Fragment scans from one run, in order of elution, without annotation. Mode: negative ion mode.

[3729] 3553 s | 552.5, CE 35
221.8 [877]  434.6 [176]  456.1 [264]  467.1 [244]  506.2 [496]  510.0 [209]  514.1 [293]  516.1 [1000]  534.2 [350]  543.0 [607]

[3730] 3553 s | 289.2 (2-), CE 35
193.0 [22]  209.0 [12]  215.3 [23]  243.0 [15]  245.1 [37]  253.1 [19]  261.2 [20]  271.2 [1000]  273.2 [16]

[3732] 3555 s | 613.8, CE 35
358.5 [502]  371.6 [646]  399.2 [338]  441.7 [805]  517.3 [764]  561.2 [471]  566.1 [770]  591.0 [621]  595.6 [810]  596.3 [1000]

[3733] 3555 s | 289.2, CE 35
227.3 [15]  242.9 [12]  245.1 [45]  252.1 [11]  253.0 [11]  259.2 [17]  260.0 [13]  271.3 [1000]  273.2 [26]

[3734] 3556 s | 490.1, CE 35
387.9 [46]  392.2 [53]  404.2 [37]  436.9 [59]  443.6 [266]  444.4 [65]  454.2 [1000]  455.0 [106]  470.5 [33]  472.3 [89]

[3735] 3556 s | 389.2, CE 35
293.1 [489]  342.9 [466]  345.0 [116]  352.2 [410]  353.2 [486]  357.2 [92]  362.4 [121]  371.3 [1000]  372.2 [175]  377.6 [175]

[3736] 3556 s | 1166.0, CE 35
714.9 [187]  906.1 [195]  955.9 [43]  1006.1 [1000]  1117.4 [73]  1128.5 [134]  1137.6 [57]  1143.2 [42]

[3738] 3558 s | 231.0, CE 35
114.9 [89]  127.1 [231]  135.0 [170]  171.2 [214]  185.2 [136]  187.0 [353]  194.8 [498]  203.0 [177]  213.1 [1000]  216.0 [203]

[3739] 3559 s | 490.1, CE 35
200.9 [27]  236.0 [32]  301.5 [62]  443.2 [96]  445.8 [94]  452.3 [42]  454.2 [1000]  455.5 [57]  472.3 [121]  473.6 [37]

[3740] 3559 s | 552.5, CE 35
204.1 [270]  221.7 [519]  456.2 [479]  480.3 [167]  506.1 [1000]  507.4 [231]  514.2 [523]  516.0 [720]  535.0 [455]  543.9 [167]

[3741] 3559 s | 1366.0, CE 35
1187.6 [518]  1206.1 [1000]  1223.3 [166]  1347.8 [174]

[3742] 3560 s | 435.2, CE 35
283.1 [110]  367.1 [111]  380.5 [98]  389.2 [647]  391.0 [109]  397.1 [106]  400.1 [429]  415.3 [97]  417.0 [1000]  419.0 [120]

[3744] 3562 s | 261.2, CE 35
215.1 [14]  217.1 [22]  225.0 [15]  243.1 [1000]  245.2 [37]

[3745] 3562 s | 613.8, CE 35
269.2 [347]  442.3 [195]  471.8 [364]  553.7 [460]  555.3 [526]  569.7 [312]  578.2 [548]  595.2 [1000]  596.7 [350]  604.8 [363]

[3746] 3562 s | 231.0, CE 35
125.1 [82]  143.4 [88]  151.3 [98]  169.1 [77]  185.0 [391]  187.1 [159]  195.0 [253]  203.3 [153]  210.1 [158]  213.0 [1000]

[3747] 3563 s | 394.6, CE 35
299.2 [226]  333.2 [149]  348.2 [640]  350.2 [157]  357.5 [379]  358.2 [411]  359.1 [201]  363.9 [265]  376.1 [241]  377.1 [1000]

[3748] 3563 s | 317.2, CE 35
185.1 [14]  215.1 [15]  255.3 [20]  271.0 [39]  273.2 [28]  281.2 [98]  283.2 [14]  299.2 [1000]  300.0 [26]  301.2 [27]

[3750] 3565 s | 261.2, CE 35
217.0 [16]  225.1 [13]  243.1 [1000]  245.2 [21]

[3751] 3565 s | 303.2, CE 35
146.8 [12]  213.2 [16]  241.2 [25]  259.1 [28]  267.3 [221]  269.2 [22]  285.2 [1000]  287.1 [26]

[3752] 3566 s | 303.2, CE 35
231.0 [13]  241.3 [28]  267.2 [132]  269.2 [14]  285.2 [1000]  287.3 [21]

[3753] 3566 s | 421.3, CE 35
325.2 [403]  330.3 [213]  357.5 [1000]  361.4 [198]  374.9 [673]  378.4 [195]  379.2 [208]  385.1 [688]  386.3 [376]  403.2 [575]

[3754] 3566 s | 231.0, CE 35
142.9 [119]  184.9 [258]  186.9 [318]  188.0 [46]  189.1 [76]  191.2 [44]  193.0 [113]  195.0 [305]  213.2 [1000]  215.3 [40]

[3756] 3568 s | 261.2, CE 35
215.0 [19]  217.0 [17]  243.2 [1000]  244.0 [22]  245.2 [24]

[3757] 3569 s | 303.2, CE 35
257.2 [20]  259.1 [10]  267.2 [157]  269.2 [27]  285.2 [1000]

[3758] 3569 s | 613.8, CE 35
294.2 [143]  327.2 [196]  440.3 [136]  467.5 [149]  567.9 [1000]  570.0 [133]  577.8 [340]  590.1 [413]  596.0 [352]  605.8 [372]

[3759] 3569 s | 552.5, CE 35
204.0 [1000]  221.9 [968]  456.3 [944]  457.3 [470]  495.3 [459]  498.0 [400]  506.4 [442]  508.0 [439]  535.1 [538]  537.1 [499]

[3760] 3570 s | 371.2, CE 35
283.1 [45]  309.3 [72]  311.4 [65]  325.3 [114]  326.9 [41]  328.3 [59]  333.4 [63]  335.2 [207]  336.1 [49]  353.3 [1000]

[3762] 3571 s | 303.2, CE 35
243.2 [18]  256.9 [28]  259.1 [15]  267.2 [174]  285.3 [1000]  287.0 [18]

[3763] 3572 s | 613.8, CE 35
274.8 [110]  328.3 [195]  345.3 [116]  450.3 [106]  523.4 [85]  560.2 [87]  567.2 [161]  594.9 [96]  596.2 [1000]  599.1 [108]

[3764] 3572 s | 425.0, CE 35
360.4 [395]  362.3 [455]  368.5 [370]  379.2 [513]  380.5 [456]  382.0 [454]  386.3 [260]  389.1 [353]  404.9 [361]  407.0 [1000]

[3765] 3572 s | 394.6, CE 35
331.1 [312]  338.1 [357]  349.2 [523]  350.2 [1000]  351.2 [558]  356.9 [193]  358.2 [698]  375.1 [179]  376.0 [248]  377.1 [707]

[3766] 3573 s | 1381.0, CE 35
1380.3 [1000]  1381.0 [878]

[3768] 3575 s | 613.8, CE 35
544.8 [370]  556.9 [350]  558.3 [427]  561.1 [375]  566.9 [691]  568.1 [1000]  577.0 [288]  590.5 [655]  595.1 [498]  605.5 [472]

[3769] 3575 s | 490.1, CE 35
345.1 [47]  407.1 [43]  445.4 [326]  446.3 [96]  454.3 [351]  455.3 [37]  456.4 [1000]  457.3 [35]  473.9 [69]  483.4 [86]

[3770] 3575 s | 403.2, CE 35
185.1 [223]  258.3 [173]  311.1 [198]  357.3 [983]  359.3 [420]  360.1 [172]  366.4 [392]  367.4 [423]  385.3 [1000]  386.8 [302]

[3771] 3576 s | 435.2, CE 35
314.8 [216]  339.4 [140]  353.5 [237]  388.6 [421]  389.3 [767]  389.9 [184]  399.2 [552]  400.2 [879]  417.0 [1000]  426.2 [213]

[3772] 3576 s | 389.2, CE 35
261.3 [187]  275.3 [250]  281.1 [137]  289.2 [166]  343.1 [325]  345.3 [646]  347.2 [151]  352.1 [300]  353.1 [1000]  371.1 [793]

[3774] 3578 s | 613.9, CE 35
311.2 [417]  371.4 [245]  413.5 [329]  530.0 [265]  555.8 [268]  567.4 [592]  568.0 [1000]  578.2 [250]  581.3 [242]  595.7 [259]

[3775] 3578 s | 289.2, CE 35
209.3 [15]  227.3 [16]  243.2 [23]  245.2 [30]  255.2 [12]  261.9 [19]  271.2 [1000]  273.2 [40]

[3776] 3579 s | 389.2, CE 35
252.9 [133]  345.0 [132]  346.1 [141]  347.1 [143]  351.1 [156]  352.0 [284]  353.3 [439]  354.1 [197]  371.1 [1000]  372.1 [132]

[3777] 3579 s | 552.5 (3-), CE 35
221.7 [541]  456.1 [827]  457.2 [236]  500.3 [269]  506.1 [576]  507.1 [277]  514.2 [1000]  516.0 [675]  526.5 [428]  535.0 [390]

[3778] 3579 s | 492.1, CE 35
345.2 [67]  407.1 [66]  430.2 [65]  445.4 [468]  446.3 [155]  448.3 [86]  454.2 [529]  456.2 [1000]  473.9 [102]  476.9 [60]

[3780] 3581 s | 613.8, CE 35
343.3 [157]  502.2 [160]  554.8 [316]  567.0 [328]  567.9 [466]  571.2 [312]  578.1 [232]  595.5 [1000]  596.6 [362]  603.5 [246]

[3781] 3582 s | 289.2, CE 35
227.3 [17]  245.0 [57]  246.1 [15]  253.6 [24]  271.2 [1000]  273.2 [22]  289.0 [12]

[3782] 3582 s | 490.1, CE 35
313.2 [23]  443.3 [61]  444.1 [28]  444.8 [61]  453.1 [25]  454.2 [1000]  455.2 [34]  471.3 [31]  472.1 [56]  473.0 [72]

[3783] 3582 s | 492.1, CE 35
445.5 [350]  446.4 [186]  447.5 [63]  448.9 [150]  454.3 [476]  455.5 [138]  456.3 [1000]  473.7 [197]  483.1 [45]  492.4 [59]

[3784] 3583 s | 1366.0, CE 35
977.2 [1000]  1334.6 [896]  1347.7 [346]  1365.6 [491]

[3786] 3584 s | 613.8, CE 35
438.1 [336]  517.5 [300]  526.4 [403]  567.2 [325]  568.0 [815]  569.1 [410]  575.9 [379]  595.1 [1000]  596.4 [879]  604.4 [710]

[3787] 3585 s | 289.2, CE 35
227.3 [25]  245.0 [14]  253.0 [13]  271.2 [1000]  273.3 [12]

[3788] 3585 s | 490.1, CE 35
397.3 [25]  443.0 [27]  444.1 [159]  446.2 [80]  452.2 [40]  454.2 [1000]  455.2 [73]  471.5 [64]  472.3 [40]  473.1 [41]

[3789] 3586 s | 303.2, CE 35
225.0 [22]  241.1 [18]  243.1 [19]  257.2 [40]  259.2 [30]  261.3 [15]  267.2 [48]  269.3 [10]  285.2 [1000]  287.3 [12]

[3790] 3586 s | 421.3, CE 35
156.9 [315]  191.0 [825]  306.9 [362]  333.2 [282]  347.7 [247]  375.3 [1000]  385.3 [530]  393.5 [253]  403.2 [251]  407.2 [277]

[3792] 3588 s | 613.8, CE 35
516.2 [297]  522.8 [258]  527.2 [272]  575.3 [542]  577.7 [523]  587.7 [565]  590.6 [582]  595.1 [1000]  596.2 [480]  597.0 [420]

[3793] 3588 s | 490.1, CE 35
375.4 [28]  418.5 [37]  427.2 [31]  443.1 [53]  444.4 [44]  452.2 [29]  454.3 [1000]  455.2 [126]  471.8 [45]  472.8 [31]

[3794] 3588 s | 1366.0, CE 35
1037.8 [275]  1206.1 [502]  1317.0 [1000]

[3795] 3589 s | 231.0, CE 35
88.9 [133]  141.2 [126]  169.2 [121]  171.2 [138]  173.1 [175]  185.0 [503]  187.1 [441]  194.8 [575]  202.9 [168]  213.2 [1000]

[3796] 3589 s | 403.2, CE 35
303.1 [237]  310.9 [268]  339.4 [501]  343.4 [216]  345.4 [156]  356.9 [535]  358.1 [428]  359.1 [250]  385.2 [1000]  389.0 [271]

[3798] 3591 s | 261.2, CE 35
215.1 [15]  243.1 [1000]  243.9 [20]  245.2 [26]

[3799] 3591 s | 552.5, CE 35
221.8 [613]  456.3 [544]  473.4 [515]  493.3 [279]  506.4 [483]  514.1 [339]  516.1 [1000]  524.9 [339]  534.0 [316]  534.8 [558]

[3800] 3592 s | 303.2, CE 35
146.7 [15]  207.4 [11]  229.3 [19]  240.9 [25]  256.9 [42]  259.1 [37]  267.1 [77]  269.3 [25]  285.2 [1000]  287.1 [45]

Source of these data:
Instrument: LTQ-FT (Thermo Fisher Scientific)
This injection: blank or medium control
Dataset: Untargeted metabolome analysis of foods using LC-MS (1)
